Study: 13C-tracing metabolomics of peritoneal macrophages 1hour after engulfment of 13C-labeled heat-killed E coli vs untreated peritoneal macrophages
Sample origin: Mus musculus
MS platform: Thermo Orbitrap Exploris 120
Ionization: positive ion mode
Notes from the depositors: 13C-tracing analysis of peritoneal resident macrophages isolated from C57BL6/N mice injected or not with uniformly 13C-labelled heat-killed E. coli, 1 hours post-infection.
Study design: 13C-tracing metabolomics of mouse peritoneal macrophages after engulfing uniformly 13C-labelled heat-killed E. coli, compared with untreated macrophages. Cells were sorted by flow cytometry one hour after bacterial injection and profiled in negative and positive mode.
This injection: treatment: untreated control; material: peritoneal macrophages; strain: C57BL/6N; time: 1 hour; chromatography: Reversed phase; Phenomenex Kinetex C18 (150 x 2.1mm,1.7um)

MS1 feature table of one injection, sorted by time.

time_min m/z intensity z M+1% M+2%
2.41 604.406 4.8e5 1 36 -
2.41 460.799 1.9e5 2 64 -
2.41 463.277 1.2e5 - - -
2.41 553.823 1.2e5 - - -
2.41 485.290 9.8e4 - - -
2.41 796.077 7.6e4 - - -
2.41 743.543 7.2e4 - - -
2.41 297.242 7.1e4 - - -
2.41 573.907 6.8e5 2 60 -
2.41 609.361 2.6e5 1 33 -
2.41 576.385 2.6e5 2 70 -
2.42 126.103 1.3e6 - - -
2.42 111.092 9.6e5 - - -
2.42 112.087 7.6e5 - - -
2.42 560.379 4.6e5 1 33 -
2.42 565.335 3.3e5 1 26 -
2.42 140.118 2.4e5 - - -
2.42 152.118 1.8e5 - - -
2.42 114.103 1.6e5 - - -
2.42 125.107 1.4e5 - - -
2.42 154.134 1.1e5 - - -
2.42 137.082 1.0e5 - - -
2.42 469.098 1.0e5 - - -
2.42 441.264 8.1e4 - - -
2.42 196.156 7.7e4 - - -
2.42 375.121 3.0e5 - - -
2.42 235.169 2.2e5 - - -
2.42 353.139 1.5e5 - - -
2.42 810.558 1.1e5 - - -
2.43 467.102 4.2e5 - - -
2.43 371.183 2.9e5 - - -
2.43 790.575 1.3e5 - - -
2.43 283.263 1.2e5 - - -
2.43 815.514 9.7e4 - - -
2.43 446.120 6.6e4 - - -
2.43 521.309 4.5e5 1 26 -
2.43 516.353 4.4e5 1 30 -
2.43 771.487 1.7e5 1 52 -
2.43 195.174 1.1e5 - - -
2.43 125.071 6.8e4 - - -
2.43 87.092 1.3e6 - - -
2.43 128.118 1.2e6 - - -
2.43 101.071 1.1e6 - - -
2.43 126.103 1.1e6 - - -
2.43 113.071 9.1e5 - - -
2.43 99.056 8.5e5 - - -
2.43 97.076 8.3e5 - - -
2.43 101.035 6.8e5 - - -
2.43 153.113 6.1e5 - - -
2.43 766.538 4.5e5 - - -
2.43 151.098 3.3e5 - - -
2.43 165.113 2.7e5 - - -
2.43 167.129 2.6e5 - - -
2.43 129.066 2.4e5 - - -
2.43 554.873 1.8e5 2 41 -
2.43 675.161 1.7e5 1 56 33
2.43 131.082 1.7e5 - - -
2.43 101.108 1.6e5 - - -
2.43 76.039 1.4e5 - - -
2.43 169.145 1.4e5 - - -
2.43 142.098 1.3e5 - - -
2.43 119.082 1.2e5 - - -
2.43 190.109 8.7e4 - - -
2.43 167.093 7.6e4 - - -
2.43 771.070 7.4e4 - - -
2.44 477.282 6.5e5 1 26 -
2.44 551.894 6.4e5 2 65 -
2.44 549.416 4.3e5 2 66 -
2.44 722.506 4.2e5 1 41 -
2.44 472.327 3.7e5 1 28 -
2.44 727.461 3.1e5 1 37 -
2.44 790.537 2.5e5 1 50 -
2.44 670.206 1.6e5 1 52 31
2.44 299.258 1.6e5 - - -
2.44 726.505 1.4e5 - - -
2.44 797.501 1.3e5 - - -
2.44 717.455 8.9e4 - - -
2.44 746.510 7.2e4 - - -
2.44 678.479 5.2e5 1 43 12
2.44 683.435 4.0e5 1 38 -
2.44 758.430 1.0e5 - - -
2.44 805.557 8.4e4 - - -
2.44 112.520 6.9e4 - - -
2.45 433.256 5.6e5 1 23 -
2.45 554.371 3.1e5 - - -
2.45 428.301 2.5e5 - - -
2.45 753.475 2.0e5 1 44 -
2.45 618.422 1.1e5 - - -
2.45 329.159 8.9e4 - - -
2.45 371.101 7.3e4 - - -
2.45 639.408 4.7e5 1 36 -
2.45 399.358 2.7e5 1 24 -
2.45 404.236 1.6e5 - - -
2.45 448.290 1.5e5 - - -
2.45 399.272 1.4e5 - - -
2.46 634.453 7.0e5 1 40 7
2.46 709.449 2.7e5 1 40 -
2.46 714.404 1.3e5 - - -
2.46 355.245 1.0e5 - - -
2.46 574.395 9.5e4 - - -
2.46 421.340 8.1e4 - - -
2.46 595.382 5.2e5 1 31 -
2.46 389.230 2.1e5 - - -
2.47 590.427 7.7e5 1 34 6
2.47 340.394 4.5e5 1 24 -
2.47 665.423 3.5e5 1 40 -
2.47 454.374 8.9e4 - - -
2.47 328.321 7.9e4 - - -
2.47 535.325 6.8e4 - - -
2.47 90.977 7.3e5 - - -
2.47 546.400 5.7e5 1 32 -
2.47 532.358 2.5e5 2 58 -
2.47 670.378 1.5e5 - - -
2.47 110.522 1.0e5 - - -
2.47 507.329 7.8e5 1 24 -
2.47 529.881 6.0e5 2 58 -
2.47 551.356 6.0e5 1 30 -
2.47 502.374 4.2e5 1 28 -
2.47 527.403 3.4e5 2 61 -
2.47 158.964 2.1e5 - - -
2.48 621.396 3.9e5 1 34 -
2.48 626.351 2.0e5 - - -
2.48 491.298 7.5e4 - - -
2.48 463.303 7.4e5 1 31 -
2.48 458.348 3.2e5 1 26 -
2.49 419.277 7.0e5 1 22 -
2.49 577.370 4.3e5 - - -
2.49 507.272 3.1e5 1 34 -
2.49 582.325 2.6e5 - - -
2.49 414.321 2.3e5 - - -
2.49 502.317 1.6e5 - - -
2.49 485.290 1.3e5 - - -
2.49 214.216 1.3e5 - - -
2.49 530.348 1.2e5 - - -
2.49 442.353 7.8e4 - - -
2.49 190.135 8.1e5 1 11 -
2.49 375.251 2.5e5 1 26 -
2.49 658.406 1.2e5 - - -
2.49 370.295 8.0e4 - - -
2.50 636.424 4.9e5 1 35 -
2.50 459.329 1.4e5 - - -
2.50 670.947 9.2e4 - - -
2.50 110.071 1.3e6 - - -
2.50 128.118 1.3e6 - - -
2.50 97.076 1.3e6 - - -
2.50 113.071 1.3e6 - - -
2.50 126.103 1.2e6 - - -
2.50 101.071 1.0e6 - - -
2.50 111.092 1.0e6 - - -
2.50 112.087 7.2e5 - - -
2.50 101.035 6.5e5 - - -
2.50 122.071 5.3e5 - - -
2.50 415.303 4.6e5 1 23 -
2.50 140.082 4.3e5 - - -
2.50 99.092 3.8e5 - - -
2.50 136.087 3.4e5 - - -
2.50 138.103 3.1e5 - - -
2.50 533.344 3.1e5 - - -
2.50 113.108 3.0e5 - - -
2.50 123.079 2.9e5 - - -
2.50 115.050 2.7e5 - - -
2.50 140.118 2.4e5 - - -
2.50 149.082 2.3e5 - - -
2.50 538.299 2.3e5 1 34 -
2.50 101.108 2.2e5 - - -
2.50 95.061 2.1e5 - - -
2.50 152.118 2.0e5 - - -
2.50 129.066 2.0e5 - - -
2.50 410.348 1.8e5 - - -
2.50 114.103 1.8e5 - - -
2.50 76.039 1.8e5 - - -
2.50 125.107 1.8e5 - - -
2.50 109.076 1.7e5 - - -
2.50 142.098 1.7e5 - - -
2.50 98.072 1.6e5 - - -
2.50 103.087 1.5e5 - - -
2.50 107.061 1.1e5 - - -
2.50 181.145 1.0e5 - - -
2.50 125.071 9.7e4 - - -
2.50 119.082 9.5e4 - - -
2.50 196.156 9.4e4 - - -
2.50 175.098 8.9e4 - - -
2.50 137.082 8.8e4 - - -
2.50 154.097 7.3e4 - - -
2.50 152.082 7.2e4 - - -
2.50 170.093 7.0e4 - - -
2.50 108.068 6.9e4 - - -
2.50 166.134 6.7e4 - - -
2.51 371.277 6.6e5 1 18 -
2.51 153.113 6.2e5 - - -
2.51 163.098 3.9e5 - - -
2.51 151.098 3.7e5 - - -
2.51 167.129 2.8e5 - - -
2.51 165.113 2.7e5 - - -
2.51 155.129 2.3e5 - - -
2.51 70.065 1.6e5 - - -
2.51 169.145 1.5e5 - - -
2.51 192.124 1.4e5 - - -
2.51 194.140 1.3e5 - - -
2.51 180.124 1.1e5 - - -
